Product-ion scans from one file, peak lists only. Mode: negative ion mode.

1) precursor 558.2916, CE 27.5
moz=61.9883 intensity=100

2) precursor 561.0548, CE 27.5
moz=96.9601 intensity=100

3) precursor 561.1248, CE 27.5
moz=59.0137 intensity=7
moz=96.9600 intensity=9
moz=270.9881 intensity=23
moz=298.9829 intensity=24
moz=299.9908 intensity=100
moz=300.9953 intensity=6
moz=314.0064 intensity=18
moz=315.0142 intensity=85
moz=561.1225 intensity=89

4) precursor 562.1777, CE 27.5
moz=61.9883 intensity=100

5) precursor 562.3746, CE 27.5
moz=61.9883 intensity=100

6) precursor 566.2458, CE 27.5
moz=61.9883 intensity=100

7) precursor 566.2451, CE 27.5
moz=61.9883 intensity=100

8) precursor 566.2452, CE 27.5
moz=61.9883 intensity=100

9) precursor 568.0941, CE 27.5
moz=61.9883 intensity=100

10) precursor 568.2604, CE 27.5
moz=61.9883 intensity=100

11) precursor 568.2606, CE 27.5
moz=61.9883 intensity=100

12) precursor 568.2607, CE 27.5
moz=61.9883 intensity=100

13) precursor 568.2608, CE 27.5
moz=61.9883 intensity=100

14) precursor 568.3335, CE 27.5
moz=61.9883 intensity=100

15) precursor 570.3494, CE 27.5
moz=61.9883 intensity=100

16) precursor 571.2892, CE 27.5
moz=61.9867 intensity=8
moz=61.9903 intensity=5
moz=96.9581 intensity=6
moz=160.0403 intensity=16
moz=373.2590 intensity=100
moz=374.2623 intensity=6
moz=571.2924 intensity=22

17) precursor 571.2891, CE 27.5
moz=59.0125 intensity=5
moz=61.9869 intensity=9
moz=96.9583 intensity=5
moz=107.0121 intensity=5
moz=125.0225 intensity=5
moz=135.0432 intensity=11
moz=136.0484 intensity=5
moz=151.0036 intensity=19
moz=152.0072 intensity=7
moz=153.0079 intensity=4
moz=160.0402 intensity=5
moz=287.0560 intensity=6
moz=288.0593 intensity=7
moz=289.0614 intensity=8
moz=371.2435 intensity=10
moz=373.2590 intensity=100
moz=374.2628 intensity=6
moz=571.2917 intensity=19

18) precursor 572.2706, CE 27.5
moz=61.9883 intensity=100

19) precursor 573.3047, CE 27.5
moz=96.9600 intensity=100
moz=150.0322 intensity=8
moz=165.0555 intensity=8
moz=195.0662 intensity=7
moz=537.3278 intensity=10
moz=573.3042 intensity=28

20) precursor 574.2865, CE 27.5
moz=61.9883 intensity=100

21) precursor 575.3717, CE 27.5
moz=59.0139 intensity=100
moz=61.9883 intensity=77
moz=68.8791 intensity=50
moz=262.9180 intensity=55
moz=313.9638 intensity=52
moz=363.3048 intensity=46
moz=441.9293 intensity=46
moz=449.2614 intensity=46
moz=459.1838 intensity=47

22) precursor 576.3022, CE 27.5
moz=61.9883 intensity=100

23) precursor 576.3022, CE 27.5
moz=61.9883 intensity=100

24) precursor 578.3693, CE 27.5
moz=61.9883 intensity=100

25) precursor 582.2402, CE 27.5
moz=61.9883 intensity=100

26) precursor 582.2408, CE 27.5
moz=61.9883 intensity=100

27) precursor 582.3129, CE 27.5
moz=61.9883 intensity=100

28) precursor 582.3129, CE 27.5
moz=61.9883 intensity=100

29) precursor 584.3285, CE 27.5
moz=61.9883 intensity=100

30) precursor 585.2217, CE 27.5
moz=79.9574 intensity=5
moz=96.9601 intensity=100
moz=585.2219 intensity=80

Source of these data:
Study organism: Camellia sinensis
MS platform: Q Exactive
Study: Reference metabolome of Camellia sinensis, several tissues, redundant spectra removed
